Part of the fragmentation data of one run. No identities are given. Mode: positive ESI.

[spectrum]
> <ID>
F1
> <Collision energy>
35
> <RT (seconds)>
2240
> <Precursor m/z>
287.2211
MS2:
> 174.813, 11
> 186.076, 7
> 197.152, 7
> 199.178, 26
> 223.190, 10
> 241.255, 25
> 245.919, 32
> 259.320, 22
> 269.185, 100
> 270.151, 13

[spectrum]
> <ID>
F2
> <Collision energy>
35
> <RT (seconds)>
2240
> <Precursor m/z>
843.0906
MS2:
> 428.979, 79
> 787.665, 51
> 808.065, 81
> 824.988, 100

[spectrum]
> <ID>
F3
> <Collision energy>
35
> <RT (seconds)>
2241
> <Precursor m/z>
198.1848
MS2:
> 81.045, 27
> 82.889, 71
> 92.973, 31
> 96.891, 100
> 99.855, 43
> 107.018, 49
> 121.045, 33
> 125.143, 24
> 156.991, 24
> 180.161, 38

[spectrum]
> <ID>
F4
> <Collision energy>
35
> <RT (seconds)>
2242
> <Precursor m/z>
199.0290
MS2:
> 94.947, 9
> 96.905, 17
> 98.978, 4
> 107.020, 10
> 110.911, 9
> 113.972, 5
> 121.139, 7
> 156.189, 6
> 157.910, 100
> 181.054, 17

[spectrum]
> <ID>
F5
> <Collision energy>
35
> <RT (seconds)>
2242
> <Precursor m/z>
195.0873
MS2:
> 88.920, 6
> 109.877, 4
> 133.047, 28
> 135.137, 3
> 138.046, 100
> 139.057, 5
> 150.898, 6
> 153.870, 16
> 162.953, 2
> 176.963, 20

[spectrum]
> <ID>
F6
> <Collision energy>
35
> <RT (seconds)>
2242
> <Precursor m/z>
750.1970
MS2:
> 348.213, 24
> 663.174, 75
> 708.892, 35
> 722.400, 100
> 731.925, 41
> 733.136, 93

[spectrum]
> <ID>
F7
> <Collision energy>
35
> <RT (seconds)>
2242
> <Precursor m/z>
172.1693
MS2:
> 78.076, 9
> 89.956, 2
> 113.088, 4
> 126.138, 1
> 128.165, 3
> 130.833, 100
> 143.076, 4
> 144.040, 3
> 154.010, 34
> 155.019, 9

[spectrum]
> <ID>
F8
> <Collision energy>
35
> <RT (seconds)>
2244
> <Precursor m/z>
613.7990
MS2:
> 511.795, 28
> 542.137, 100
> 554.971, 17
> 558.045, 35
> 561.134, 15
> 586.917, 39
> 590.346, 32
> 596.130, 63
> 596.827, 39

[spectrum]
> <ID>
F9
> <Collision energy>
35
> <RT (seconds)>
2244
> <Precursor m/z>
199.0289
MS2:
> 82.979, 13
> 92.937, 6
> 94.999, 6
> 96.984, 16
> 107.089, 7
> 110.984, 14
> 121.143, 9
> 157.884, 100
> 163.128, 8
> 181.094, 24

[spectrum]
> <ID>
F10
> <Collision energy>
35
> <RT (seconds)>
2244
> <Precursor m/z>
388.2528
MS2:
> 311.238, 1
> 325.323, 2
> 342.095, 3
> 344.882, 1
> 353.373, 1
> 364.847, 1
> 371.189, 100

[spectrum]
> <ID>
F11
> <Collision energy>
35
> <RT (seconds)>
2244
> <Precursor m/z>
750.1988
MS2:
> 449.281, 21
> 659.186, 26
> 685.758, 78
> 731.089, 100

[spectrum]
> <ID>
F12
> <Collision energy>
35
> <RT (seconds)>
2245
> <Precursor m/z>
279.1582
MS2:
> 131.024, 2
> 148.966, 10
> 150.992, 1
> 166.900, 12
> 185.059, 2
> 201.076, 2
> 204.928, 100
> 219.237, 8
> 251.145, 1
> 261.126, 19

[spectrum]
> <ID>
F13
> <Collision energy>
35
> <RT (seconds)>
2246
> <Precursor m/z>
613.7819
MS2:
> 355.893, 10
> 433.055, 23
> 480.118, 16
> 557.351, 43
> 568.047, 29
> 573.033, 16
> 593.700, 9
> 595.100, 100
> 596.185, 40
> 611.465, 67

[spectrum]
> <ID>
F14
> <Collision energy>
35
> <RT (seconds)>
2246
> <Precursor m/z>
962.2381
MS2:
> 537.339, 46
> 857.804, 41
> 925.207, 100

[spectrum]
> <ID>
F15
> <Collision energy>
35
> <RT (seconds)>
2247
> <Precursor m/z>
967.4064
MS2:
> 392.489, 100
> 804.212, 74
> 924.901, 25
> 944.635, 6

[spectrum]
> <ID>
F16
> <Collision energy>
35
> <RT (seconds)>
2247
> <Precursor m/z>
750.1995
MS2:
> 531.413, 20
> 620.145, 39
> 651.229, 28
> 690.822, 95
> 708.733, 21
> 713.889, 30
> 731.244, 100
> 731.920, 77
> 733.025, 20

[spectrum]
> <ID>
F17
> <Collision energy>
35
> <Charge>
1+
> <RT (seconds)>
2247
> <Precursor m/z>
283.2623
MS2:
> 132.970, 15
> 160.961, 4
> 163.055, 6
> 165.073, 8
> 177.035, 19
> 227.131, 8
> 236.968, 4
> 241.301, 23
> 247.225, 31
> 265.152, 100

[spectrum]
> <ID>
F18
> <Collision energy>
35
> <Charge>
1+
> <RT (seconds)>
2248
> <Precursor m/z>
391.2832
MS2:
> 148.996, 100
> 149.991, 62
> 166.927, 64
> 167.808, 24
> 278.912, 57
> 280.194, 50
> 325.403, 10
> 348.394, 25
> 356.929, 32
> 375.047, 33

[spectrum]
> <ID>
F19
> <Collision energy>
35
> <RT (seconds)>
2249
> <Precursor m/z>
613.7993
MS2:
> 289.324, 40
> 442.402, 39
> 455.078, 81
> 577.313, 100

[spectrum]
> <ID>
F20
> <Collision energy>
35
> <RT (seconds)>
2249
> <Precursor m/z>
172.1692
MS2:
> 102.081, 8
> 110.143, 5
> 112.859, 12
> 126.057, 19
> 131.945, 5
> 135.994, 5
> 148.968, 6
> 154.022, 100
> 154.985, 46
> 160.870, 4

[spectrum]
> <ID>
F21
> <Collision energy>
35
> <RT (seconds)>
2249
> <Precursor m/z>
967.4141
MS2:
> 544.519, 25
> 935.360, 100
> 964.631, 21

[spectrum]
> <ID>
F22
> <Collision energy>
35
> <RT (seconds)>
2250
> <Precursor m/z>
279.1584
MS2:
> 117.030, 2
> 148.882, 20
> 166.901, 3
> 190.151, 2
> 204.874, 100
> 209.198, 2
> 218.046, 3
> 221.264, 3
> 232.873, 1
> 261.136, 13

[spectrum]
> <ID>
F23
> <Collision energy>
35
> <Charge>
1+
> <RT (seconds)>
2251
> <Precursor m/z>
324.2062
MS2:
> 212.127, 3
> 268.178, 100

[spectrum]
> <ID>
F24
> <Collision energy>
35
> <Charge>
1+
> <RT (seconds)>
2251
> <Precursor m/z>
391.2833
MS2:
> 148.983, 100
> 149.952, 81
> 166.990, 40
> 279.240, 58
> 280.086, 52
> 339.250, 37
> 350.779, 35
> 374.173, 35
> 375.240, 44
> 383.809, 15

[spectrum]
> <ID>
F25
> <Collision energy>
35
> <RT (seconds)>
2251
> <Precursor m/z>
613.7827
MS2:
> 356.981, 19
> 450.857, 34
> 454.847, 19
> 479.496, 100
> 552.789, 45
> 597.209, 36

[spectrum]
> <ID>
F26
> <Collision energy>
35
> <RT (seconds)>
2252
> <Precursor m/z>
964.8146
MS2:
> 879.271, 24
> 892.719, 8
> 926.736, 16
> 939.754, 100
> 946.684, 52

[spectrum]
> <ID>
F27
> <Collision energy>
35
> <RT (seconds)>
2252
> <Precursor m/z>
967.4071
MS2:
> 798.111, 48
> 841.629, 33
> 853.385, 100
> 948.698, 51

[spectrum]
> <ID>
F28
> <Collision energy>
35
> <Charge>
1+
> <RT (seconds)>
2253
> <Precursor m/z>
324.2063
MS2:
> 212.133, 3
> 268.163, 100

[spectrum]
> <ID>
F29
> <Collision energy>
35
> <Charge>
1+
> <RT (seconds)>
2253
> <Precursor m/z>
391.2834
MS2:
> 148.966, 100
> 150.056, 46
> 167.019, 41
> 260.830, 21
> 261.769, 13
> 279.303, 28
> 280.099, 69
> 348.133, 11
> 361.057, 13
> 374.248, 17

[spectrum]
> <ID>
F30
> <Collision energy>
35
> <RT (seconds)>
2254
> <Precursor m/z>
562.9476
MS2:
> 343.916, 16
> 403.885, 36
> 515.993, 100
> 516.988, 31
> 525.388, 32
> 526.634, 20
> 535.383, 37
> 545.493, 25

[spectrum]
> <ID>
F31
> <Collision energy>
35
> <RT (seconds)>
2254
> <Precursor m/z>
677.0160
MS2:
> 184.051, 15
> 303.180, 23
> 558.448, 47
> 590.941, 46
> 615.114, 47
> 635.346, 100
> 638.957, 25
> 658.332, 36

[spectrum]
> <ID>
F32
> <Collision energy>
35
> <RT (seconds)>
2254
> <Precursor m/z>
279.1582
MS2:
> 133.150, 3
> 149.035, 13
> 167.030, 11
> 204.796, 100
> 223.091, 7
> 229.919, 2
> 235.086, 4
> 243.159, 4
> 261.069, 15
> 265.314, 3

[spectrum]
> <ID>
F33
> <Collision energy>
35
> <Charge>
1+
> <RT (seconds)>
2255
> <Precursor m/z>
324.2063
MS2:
> 212.163, 3
> 268.156, 100

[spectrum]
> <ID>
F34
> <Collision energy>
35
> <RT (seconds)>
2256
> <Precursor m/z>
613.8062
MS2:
> 257.115, 26
> 322.695, 55
> 505.826, 100
> 516.814, 20
> 521.573, 10
> 558.141, 24
> 567.119, 12
> 588.776, 29
> 595.149, 19
> 604.842, 11

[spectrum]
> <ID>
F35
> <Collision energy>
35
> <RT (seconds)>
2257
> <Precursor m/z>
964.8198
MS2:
> 707.860, 25
> 797.730, 100

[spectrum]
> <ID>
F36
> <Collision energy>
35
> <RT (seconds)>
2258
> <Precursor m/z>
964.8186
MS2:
> 348.389, 55
> 707.697, 49
> 896.311, 61
> 910.798, 100

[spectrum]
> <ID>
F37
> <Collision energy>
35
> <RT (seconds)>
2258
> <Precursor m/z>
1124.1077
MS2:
> 647.854, 55
> 880.071, 30
> 890.162, 63
> 892.192, 100
> 918.015, 51
> 983.706, 38
> 992.147, 33

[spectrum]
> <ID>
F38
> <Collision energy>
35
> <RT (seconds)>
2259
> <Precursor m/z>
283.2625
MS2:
> 133.048, 9
> 151.079, 13
> 159.118, 9
> 177.039, 28
> 223.259, 22
> 237.062, 18
> 241.251, 10
> 242.058, 18
> 256.098, 14
> 265.173, 100

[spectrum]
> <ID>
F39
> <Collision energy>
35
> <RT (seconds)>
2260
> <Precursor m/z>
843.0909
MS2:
> 731.083, 79
> 779.140, 45
> 822.237, 70
> 824.037, 73
> 825.508, 100

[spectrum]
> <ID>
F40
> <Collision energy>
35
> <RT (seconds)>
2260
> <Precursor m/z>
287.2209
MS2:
> 175.213, 8
> 191.199, 5
> 199.088, 7
> 223.170, 7
> 224.895, 11
> 241.218, 10
> 243.285, 13
> 245.913, 25
> 259.215, 8
> 269.161, 100

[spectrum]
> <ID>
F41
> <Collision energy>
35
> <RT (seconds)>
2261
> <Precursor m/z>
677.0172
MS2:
> 385.363, 42
> 405.145, 100
> 588.965, 21
> 612.924, 18
> 619.075, 19
> 626.789, 24
> 633.938, 26
> 641.389, 32
> 659.068, 84
> 665.917, 37

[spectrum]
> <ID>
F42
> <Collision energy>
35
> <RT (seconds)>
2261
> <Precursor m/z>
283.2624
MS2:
> 125.026, 7
> 133.064, 6
> 138.994, 10
> 164.965, 6
> 177.086, 7
> 195.047, 6
> 223.226, 9
> 241.932, 18
> 247.271, 23
> 265.223, 100

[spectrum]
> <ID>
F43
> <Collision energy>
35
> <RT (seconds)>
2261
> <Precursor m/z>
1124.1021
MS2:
> 832.275, 71
> 871.872, 89
> 892.250, 88
> 999.684, 71
> 1012.090, 100

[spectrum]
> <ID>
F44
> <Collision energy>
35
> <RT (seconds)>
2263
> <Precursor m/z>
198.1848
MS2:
> 71.981, 39
> 80.953, 52
> 82.913, 100
> 93.032, 54
> 94.906, 49
> 96.991, 52
> 99.969, 44
> 121.064, 42
> 156.812, 67
> 180.082, 36

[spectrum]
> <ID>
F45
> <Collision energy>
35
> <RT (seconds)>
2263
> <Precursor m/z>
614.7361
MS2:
> 159.876, 39
> 272.887, 25
> 288.766, 16
> 323.128, 32
> 430.363, 14
> 453.457, 19
> 478.477, 34
> 537.787, 15
> 579.329, 100
> 597.035, 69

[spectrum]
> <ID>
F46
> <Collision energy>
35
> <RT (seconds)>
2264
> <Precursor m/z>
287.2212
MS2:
> 175.020, 9
> 199.179, 7
> 225.060, 14
> 241.066, 7
> 245.137, 7
> 246.203, 17
> 251.052, 12
> 266.958, 7
> 269.163, 100
> 270.186, 10

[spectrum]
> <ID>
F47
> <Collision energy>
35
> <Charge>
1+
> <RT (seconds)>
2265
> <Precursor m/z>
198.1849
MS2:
> 68.998, 44
> 80.993, 47
> 82.951, 100
> 97.015, 97
> 99.950, 41
> 106.996, 59
> 111.055, 48
> 114.107, 50
> 128.113, 40
> 180.069, 40

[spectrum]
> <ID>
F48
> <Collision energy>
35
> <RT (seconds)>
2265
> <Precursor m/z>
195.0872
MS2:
> 88.962, 7
> 109.973, 1
> 132.905, 16
> 137.998, 100
> 150.981, 5
> 153.951, 15
> 167.085, 6
> 177.094, 21
> 191.828, 1

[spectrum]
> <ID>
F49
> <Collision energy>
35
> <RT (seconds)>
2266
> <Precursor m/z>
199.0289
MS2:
> 82.914, 13
> 97.029, 13
> 107.043, 6
> 111.073, 13
> 114.094, 7
> 121.048, 8
> 158.006, 100
> 163.189, 11
> 171.086, 7
> 180.963, 22

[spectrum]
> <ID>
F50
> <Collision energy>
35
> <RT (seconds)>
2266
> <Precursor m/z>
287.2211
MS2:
> 170.129, 9
> 175.059, 14
> 177.971, 8
> 199.151, 12
> 227.081, 26
> 246.211, 8
> 256.800, 7
> 258.088, 9
> 269.272, 100
> 270.319, 12

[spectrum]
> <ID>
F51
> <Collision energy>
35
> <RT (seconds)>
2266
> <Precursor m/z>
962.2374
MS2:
> 519.927, 100

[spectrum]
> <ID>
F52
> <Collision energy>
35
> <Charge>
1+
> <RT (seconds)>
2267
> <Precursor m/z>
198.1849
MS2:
> 69.051, 32
> 79.027, 33
> 82.963, 86
> 95.009, 39
> 96.939, 100
> 106.985, 63
> 113.979, 41
> 121.011, 72
> 125.037, 30
> 180.121, 56

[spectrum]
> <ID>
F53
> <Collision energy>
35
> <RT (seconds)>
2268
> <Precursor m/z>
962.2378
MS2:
> 822.301, 67
> 944.305, 100

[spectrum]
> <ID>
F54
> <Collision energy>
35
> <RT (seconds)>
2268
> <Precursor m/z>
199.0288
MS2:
> 68.880, 5
> 82.976, 9
> 94.997, 5
> 96.996, 11
> 107.077, 9
> 110.977, 14
> 120.920, 10
> 127.991, 5
> 157.954, 100
> 181.014, 21

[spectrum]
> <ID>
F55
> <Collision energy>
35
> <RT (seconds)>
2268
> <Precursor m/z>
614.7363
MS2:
> 347.281, 27
> 384.246, 28
> 469.131, 18
> 513.893, 40
> 536.865, 43
> 544.218, 13
> 565.546, 77
> 576.941, 28
> 597.221, 100
> 601.028, 53

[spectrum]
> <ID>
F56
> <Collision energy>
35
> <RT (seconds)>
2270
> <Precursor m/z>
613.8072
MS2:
> 323.135, 40
> 380.362, 21
> 397.189, 22
> 415.270, 17
> 470.813, 56
> 473.263, 100
> 496.315, 41
> 539.432, 24
> 594.733, 14
> 596.360, 38

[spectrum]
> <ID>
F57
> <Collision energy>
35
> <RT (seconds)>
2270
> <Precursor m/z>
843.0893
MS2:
> 531.433, 42
> 649.418, 19
> 788.943, 17
> 819.611, 100
> 824.147, 20
> 837.630, 11

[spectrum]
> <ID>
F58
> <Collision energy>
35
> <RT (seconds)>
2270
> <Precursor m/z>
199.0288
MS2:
> 83.063, 13
> 95.002, 7
> 97.078, 17
> 99.933, 8
> 107.101, 12
> 110.969, 14
> 113.971, 9
> 120.973, 8
> 157.873, 100
> 180.965, 17

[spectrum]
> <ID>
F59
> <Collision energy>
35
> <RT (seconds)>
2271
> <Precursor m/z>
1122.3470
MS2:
> 665.316, 5
> 678.734, 20
> 776.199, 5
> 778.138, 29
> 790.062, 19
> 878.010, 28
> 890.124, 11
> 990.096, 100
> 991.154, 25
> 1069.559, 4

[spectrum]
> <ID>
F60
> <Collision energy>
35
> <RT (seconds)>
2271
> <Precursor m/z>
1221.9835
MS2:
> 766.127, 16
> 767.330, 21
> 878.208, 39
> 890.160, 13
> 979.244, 7
> 990.087, 17
> 991.105, 17
> 1070.070, 16
> 1090.101, 100
> 1091.067, 18

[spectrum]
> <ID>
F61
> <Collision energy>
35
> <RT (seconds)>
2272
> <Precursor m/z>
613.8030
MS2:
> 569.653, 100
> 596.938, 35

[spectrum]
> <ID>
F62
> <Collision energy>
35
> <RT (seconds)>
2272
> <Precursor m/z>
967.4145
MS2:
> 586.669, 47
> 893.867, 100
> 910.232, 81

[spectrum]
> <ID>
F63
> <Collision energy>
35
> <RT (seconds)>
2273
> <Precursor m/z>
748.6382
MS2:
> 318.026, 100
> 323.262, 24
> 484.112, 30
> 545.205, 40
> 568.950, 60
> 635.811, 67
> 683.852, 75
> 705.808, 52

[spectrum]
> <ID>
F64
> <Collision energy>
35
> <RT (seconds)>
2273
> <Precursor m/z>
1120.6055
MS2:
> 661.354, 100

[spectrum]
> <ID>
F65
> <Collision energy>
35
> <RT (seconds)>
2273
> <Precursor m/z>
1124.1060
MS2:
> 454.875, 34
> 626.376, 19
> 668.264, 30
> 778.828, 73
> 852.431, 39
> 864.681, 43
> 880.487, 47
> 893.884, 43
> 898.663, 100

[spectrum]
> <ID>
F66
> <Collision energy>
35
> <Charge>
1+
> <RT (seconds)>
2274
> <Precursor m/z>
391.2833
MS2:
> 148.992, 100
> 150.119, 28
> 167.070, 76
> 168.179, 7
> 246.055, 9
> 264.857, 28
> 279.941, 60
> 348.157, 10
> 374.016, 8
> 377.212, 18

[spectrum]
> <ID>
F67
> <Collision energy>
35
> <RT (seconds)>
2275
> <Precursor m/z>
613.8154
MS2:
> 282.100, 26
> 315.926, 53
> 349.379, 26
> 357.159, 61
> 372.248, 31
> 383.086, 23
> 433.152, 61
> 593.980, 100
> 595.523, 33
> 596.250, 46

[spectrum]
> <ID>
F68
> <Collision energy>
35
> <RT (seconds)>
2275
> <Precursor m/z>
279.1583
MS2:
> 95.079, 3
> 149.029, 29
> 155.112, 5
> 166.948, 8
> 173.143, 3
> 196.986, 5
> 204.871, 100
> 233.131, 7
> 261.130, 21
> 262.039, 4

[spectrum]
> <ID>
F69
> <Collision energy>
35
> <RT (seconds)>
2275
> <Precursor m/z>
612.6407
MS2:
> 357.029, 57
> 440.170, 99
> 534.096, 49
> 540.838, 17
> 565.826, 17
> 566.923, 94
> 588.036, 69
> 590.820, 56
> 593.731, 100
> 594.520, 49

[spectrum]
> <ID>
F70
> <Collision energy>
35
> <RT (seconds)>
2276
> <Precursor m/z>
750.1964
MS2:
> 372.378, 31
> 568.903, 35
> 685.569, 14
> 688.787, 12
> 713.276, 55
> 713.917, 19
> 730.937, 13
> 731.925, 100
> 734.943, 22

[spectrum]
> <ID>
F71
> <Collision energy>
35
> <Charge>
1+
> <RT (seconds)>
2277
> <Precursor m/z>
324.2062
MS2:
> 212.098, 3
> 268.212, 100

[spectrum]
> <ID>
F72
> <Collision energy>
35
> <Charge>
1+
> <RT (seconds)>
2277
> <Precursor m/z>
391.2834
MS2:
> 148.948, 100
> 149.854, 32
> 166.946, 78
> 261.156, 23
> 279.114, 80
> 280.052, 83
> 328.187, 22
> 364.184, 18
> 372.353, 15
> 375.379, 22

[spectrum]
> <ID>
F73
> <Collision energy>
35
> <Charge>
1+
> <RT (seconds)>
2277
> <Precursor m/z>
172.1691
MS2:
> 130.022, 4
> 130.928, 100
> 151.047, 12
> 154.154, 36

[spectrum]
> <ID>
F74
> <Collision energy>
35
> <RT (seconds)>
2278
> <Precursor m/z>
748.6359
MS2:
> 427.214, 18
> 610.721, 49
> 612.295, 21
> 676.943, 31
> 691.286, 18
> 731.636, 32
> 735.096, 100

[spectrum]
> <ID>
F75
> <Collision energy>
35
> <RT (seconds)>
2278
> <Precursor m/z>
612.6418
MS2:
> 250.205, 37
> 466.805, 69
> 471.924, 25
> 493.236, 28
> 528.699, 28
> 529.793, 27
> 590.298, 87
> 594.152, 100
> 596.677, 96
> 603.070, 77

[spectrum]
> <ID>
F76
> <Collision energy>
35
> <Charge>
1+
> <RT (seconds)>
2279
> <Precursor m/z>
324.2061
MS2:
> 212.236, 1
> 268.172, 100

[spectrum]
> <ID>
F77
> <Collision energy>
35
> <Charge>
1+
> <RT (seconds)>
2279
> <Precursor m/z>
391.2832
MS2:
> 149.007, 83
> 149.932, 96
> 167.002, 16
> 167.885, 46
> 259.746, 12
> 278.943, 37
> 279.999, 100
> 306.126, 8
> 325.212, 10
> 356.006, 12

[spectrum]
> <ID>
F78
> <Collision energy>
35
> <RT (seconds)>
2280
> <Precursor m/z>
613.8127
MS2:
> 358.206, 43
> 455.057, 28
> 509.449, 45
> 560.075, 26
> 567.000, 46
> 569.432, 43
> 582.103, 53
> 595.239, 86
> 596.057, 41
> 605.248, 100

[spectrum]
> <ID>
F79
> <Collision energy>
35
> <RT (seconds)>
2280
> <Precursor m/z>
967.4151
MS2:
> 871.681, 49
> 888.694, 29
> 898.570, 100
> 917.887, 72
> 929.040, 75

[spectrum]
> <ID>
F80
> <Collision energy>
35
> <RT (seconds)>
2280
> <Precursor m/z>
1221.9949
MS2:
> 778.101, 14
> 878.157, 34
> 879.027, 15
> 890.092, 18
> 977.959, 60
> 978.936, 13
> 990.084, 39
> 991.130, 22
> 1090.053, 100
> 1091.187, 21

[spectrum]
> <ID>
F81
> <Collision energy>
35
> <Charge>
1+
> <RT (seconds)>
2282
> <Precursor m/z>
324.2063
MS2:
> 212.098, 3
> 268.231, 100

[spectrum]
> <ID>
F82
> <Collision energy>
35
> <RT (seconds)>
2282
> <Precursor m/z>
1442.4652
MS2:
> 630.847, 51
> 891.226, 40
> 1244.395, 100
> 1406.464, 38

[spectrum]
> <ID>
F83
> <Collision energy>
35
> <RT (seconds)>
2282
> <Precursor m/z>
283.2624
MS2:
> 95.086, 5
> 122.844, 3
> 133.017, 11
> 147.065, 4
> 170.220, 5
> 177.067, 15
> 241.215, 6
> 263.153, 5
> 265.140, 100
> 266.076, 10

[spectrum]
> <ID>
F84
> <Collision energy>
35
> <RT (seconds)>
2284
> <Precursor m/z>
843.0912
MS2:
> 312.994, 33
> 472.476, 33
> 742.853, 24
> 822.525, 24
> 824.913, 40
> 830.715, 100

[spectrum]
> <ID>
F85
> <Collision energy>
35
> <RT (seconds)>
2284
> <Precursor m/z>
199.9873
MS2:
> 82.009, 1
> 83.103, 2
> 94.041, 2
> 101.079, 2
> 124.064, 2
> 157.893, 5
> 158.871, 100
> 172.031, 2
> 181.914, 5

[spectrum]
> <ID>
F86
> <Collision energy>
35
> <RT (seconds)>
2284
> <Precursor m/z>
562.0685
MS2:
> 375.876, 35
> 415.290, 57
> 480.212, 39
> 506.526, 62
> 508.951, 60
> 512.907, 100
> 518.097, 34
> 527.682, 56
> 543.975, 42
> 553.490, 41

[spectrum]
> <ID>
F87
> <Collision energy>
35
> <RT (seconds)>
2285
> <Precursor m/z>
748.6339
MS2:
> 662.473, 100
> 666.951, 99
> 712.894, 29

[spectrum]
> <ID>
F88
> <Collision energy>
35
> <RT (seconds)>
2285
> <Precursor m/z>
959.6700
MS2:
> 760.687, 17
> 850.725, 32
> 906.226, 100
> 940.838, 68

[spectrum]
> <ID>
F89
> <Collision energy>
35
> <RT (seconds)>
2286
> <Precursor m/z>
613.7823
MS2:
> 473.093, 54
> 490.155, 27
> 541.870, 42
> 551.708, 49
> 577.439, 38
> 583.095, 20
> 596.224, 20
> 603.685, 100

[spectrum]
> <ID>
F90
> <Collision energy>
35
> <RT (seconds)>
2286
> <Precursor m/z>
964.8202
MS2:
> 345.307, 7
> 874.320, 51
> 928.180, 15
> 934.328, 100
> 946.263, 17
> 961.076, 32

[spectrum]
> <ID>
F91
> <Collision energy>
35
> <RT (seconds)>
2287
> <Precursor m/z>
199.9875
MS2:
> 82.914, 2
> 158.830, 100
> 182.012, 3

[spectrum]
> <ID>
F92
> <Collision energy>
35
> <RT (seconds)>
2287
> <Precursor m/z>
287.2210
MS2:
> 110.851, 7
> 174.889, 13
> 176.964, 12
> 213.031, 12
> 225.121, 10
> 241.104, 12
> 245.243, 22
> 246.032, 66
> 259.142, 14
> 269.140, 100

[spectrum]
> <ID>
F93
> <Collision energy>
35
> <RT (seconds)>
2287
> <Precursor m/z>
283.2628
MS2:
> 135.067, 17
> 149.034, 18
> 163.168, 10
> 177.102, 13
> 185.007, 6
> 237.252, 6
> 241.220, 12
> 247.304, 20
> 265.168, 100
> 266.191, 6

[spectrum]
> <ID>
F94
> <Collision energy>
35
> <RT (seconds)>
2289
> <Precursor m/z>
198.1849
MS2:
> 80.989, 46
> 82.911, 32
> 92.986, 23
> 95.064, 25
> 97.032, 100
> 106.966, 40
> 110.925, 33
> 128.036, 25
> 156.952, 31
> 180.023, 23

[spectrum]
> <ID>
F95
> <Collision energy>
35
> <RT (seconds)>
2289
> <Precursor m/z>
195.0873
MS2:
> 88.931, 7
> 110.067, 2
> 127.022, 2
> 132.986, 7
> 137.979, 100
> 151.131, 8
> 152.894, 2
> 153.861, 9
> 176.960, 13

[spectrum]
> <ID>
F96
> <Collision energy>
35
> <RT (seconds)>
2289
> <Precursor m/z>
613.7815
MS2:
> 409.372, 13
> 547.737, 100
> 573.627, 25
> 577.162, 57
> 590.203, 32

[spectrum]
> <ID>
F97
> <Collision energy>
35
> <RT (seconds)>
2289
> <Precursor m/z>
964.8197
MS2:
> 920.668, 32
> 942.325, 37
> 946.521, 100
> 947.224, 17
> 956.958, 37

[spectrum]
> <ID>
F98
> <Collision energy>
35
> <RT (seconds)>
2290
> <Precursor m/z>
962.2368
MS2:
> 600.785, 25
> 881.085, 17
> 890.981, 67
> 893.362, 100
> 904.762, 43
> 918.789, 40
> 923.472, 33
> 943.855, 61
> 944.830, 38

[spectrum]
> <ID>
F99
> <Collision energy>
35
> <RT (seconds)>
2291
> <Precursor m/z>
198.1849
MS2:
> 80.967, 66
> 82.997, 56
> 95.014, 57
> 96.926, 100
> 99.999, 38
> 106.972, 83
> 114.078, 52
> 121.117, 85
> 156.949, 55
> 180.090, 65

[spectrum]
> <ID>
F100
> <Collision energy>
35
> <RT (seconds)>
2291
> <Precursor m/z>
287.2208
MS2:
> 199.160, 45
> 213.242, 51
> 215.185, 21
> 227.208, 36
> 241.159, 59
> 245.723, 87
> 259.177, 43
> 269.143, 100
> 270.217, 30
> 277.846, 23

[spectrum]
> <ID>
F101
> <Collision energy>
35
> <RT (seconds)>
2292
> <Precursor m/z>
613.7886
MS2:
> 357.111, 22
> 455.140, 11
> 479.680, 67
> 557.551, 32
> 565.574, 100
> 570.758, 7
> 589.628, 36
> 594.129, 24
> 595.200, 17
> 596.362, 36

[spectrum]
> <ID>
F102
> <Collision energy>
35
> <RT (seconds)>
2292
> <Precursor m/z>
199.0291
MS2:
> 83.022, 11
> 96.938, 14
> 106.976, 12
> 110.988, 8
> 113.999, 9
> 120.959, 8
> 125.033, 7
> 157.902, 100
> 163.128, 6
> 181.081, 20

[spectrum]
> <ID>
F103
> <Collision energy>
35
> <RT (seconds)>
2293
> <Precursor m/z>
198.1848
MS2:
> 81.034, 30
> 82.994, 83
> 95.008, 55
> 97.034, 100
> 107.106, 80
> 110.989, 77
> 114.118, 29
> 121.067, 39
> 156.972, 37
> 180.059, 54

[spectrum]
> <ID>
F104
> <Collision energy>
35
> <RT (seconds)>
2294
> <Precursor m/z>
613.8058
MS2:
> 264.960, 23
> 467.384, 24
> 524.973, 57
> 531.191, 13
> 558.772, 100
> 567.458, 70
> 576.096, 85
> 591.193, 62

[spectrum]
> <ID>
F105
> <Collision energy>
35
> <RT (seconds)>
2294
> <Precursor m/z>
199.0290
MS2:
> 80.909, 12
> 82.929, 9
> 93.082, 8
> 95.017, 10
> 96.911, 12
> 107.069, 8
> 111.069, 9
> 121.080, 13
> 157.996, 100
> 181.063, 23

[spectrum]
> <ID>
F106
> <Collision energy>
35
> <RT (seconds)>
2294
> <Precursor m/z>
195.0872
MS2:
> 88.991, 6
> 125.142, 1
> 132.959, 9
> 137.953, 100
> 139.178, 2
> 151.049, 5
> 153.994, 6
> 163.115, 3
> 176.947, 12

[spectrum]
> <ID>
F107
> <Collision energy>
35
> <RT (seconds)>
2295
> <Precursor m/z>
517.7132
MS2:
> 221.223, 25
> 277.265, 40
> 432.060, 24
> 443.543, 97
> 459.230, 59
> 462.358, 36
> 468.085, 100
> 488.509, 44
> 497.349, 69
> 500.607, 21

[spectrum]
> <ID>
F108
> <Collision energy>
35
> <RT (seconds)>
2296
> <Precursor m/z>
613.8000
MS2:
> 232.982, 10
> 446.486, 48
> 455.556, 15
> 485.313, 37
> 543.525, 31
> 566.756, 13
> 568.042, 34
> 595.535, 100
> 604.391, 58
> 607.192, 35

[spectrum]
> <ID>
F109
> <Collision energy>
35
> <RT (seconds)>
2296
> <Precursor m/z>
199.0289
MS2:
> 82.961, 16
> 84.026, 6
> 85.909, 7
> 96.914, 15
> 106.917, 8
> 110.938, 10
> 121.112, 17
> 157.950, 100
> 180.206, 7
> 180.981, 13

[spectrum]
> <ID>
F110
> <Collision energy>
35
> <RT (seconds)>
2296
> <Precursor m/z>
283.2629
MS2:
> 95.014, 6
> 134.964, 8
> 177.053, 13
> 179.147, 6
> 191.082, 8
> 213.101, 6
> 241.247, 12
> 241.957, 8
> 247.279, 24
> 265.153, 100

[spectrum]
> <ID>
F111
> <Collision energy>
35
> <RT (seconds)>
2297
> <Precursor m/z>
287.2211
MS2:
> 187.187, 12
> 217.115, 11
> 225.030, 21
> 242.106, 17
> 245.267, 22
> 246.311, 23
> 257.115, 15
> 269.077, 100
> 269.777, 18
> 271.231, 21

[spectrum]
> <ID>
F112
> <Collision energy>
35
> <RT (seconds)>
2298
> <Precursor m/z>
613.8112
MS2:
> 397.036, 61
> 566.638, 44
> 578.381, 19
> 595.339, 100

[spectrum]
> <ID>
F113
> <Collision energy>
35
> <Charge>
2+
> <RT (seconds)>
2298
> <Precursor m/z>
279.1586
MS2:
> 129.097, 4
> 148.991, 8
> 204.286, 17
> 204.908, 100
> 218.987, 4
> 238.257, 5
> 243.076, 4
> 248.965, 6
> 251.086, 5
> 261.058, 25

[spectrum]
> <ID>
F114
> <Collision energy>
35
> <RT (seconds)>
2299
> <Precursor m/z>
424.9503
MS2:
> 200.253, 36
> 277.917, 57
> 307.112, 47
> 323.197, 29
> 332.228, 40
> 338.356, 53
> 379.218, 51
> 389.152, 40
> 401.332, 64
> 407.500, 100

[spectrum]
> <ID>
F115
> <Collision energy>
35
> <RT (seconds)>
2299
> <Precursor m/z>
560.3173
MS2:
> 433.195, 35
> 479.143, 23
> 486.549, 23
> 509.955, 46
> 518.791, 22
> 522.623, 57
> 543.598, 41
> 551.355, 100

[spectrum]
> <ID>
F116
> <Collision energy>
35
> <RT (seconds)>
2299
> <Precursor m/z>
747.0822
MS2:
> 473.165, 41
> 691.228, 43
> 702.670, 82
> 705.843, 84
> 707.772, 27
> 728.747, 100
> 729.927, 63
> 737.643, 15

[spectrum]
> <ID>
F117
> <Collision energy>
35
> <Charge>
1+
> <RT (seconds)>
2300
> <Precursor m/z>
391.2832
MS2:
> 148.982, 100
> 150.076, 62
> 166.927, 37
> 167.876, 23
> 278.804, 6
> 280.008, 54
> 350.894, 7
> 354.835, 10
> 374.137, 10
> 375.192, 10

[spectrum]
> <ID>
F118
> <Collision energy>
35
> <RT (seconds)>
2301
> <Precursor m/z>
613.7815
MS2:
> 382.352, 22
> 463.071, 27
> 473.366, 27
> 552.428, 17
> 567.962, 45
> 575.959, 17
> 578.300, 50
> 592.764, 100
> 595.283, 59
> 596.269, 15

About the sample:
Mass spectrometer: LTQ-FT (Thermo Fisher Scientific)
Run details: blank injection
Title: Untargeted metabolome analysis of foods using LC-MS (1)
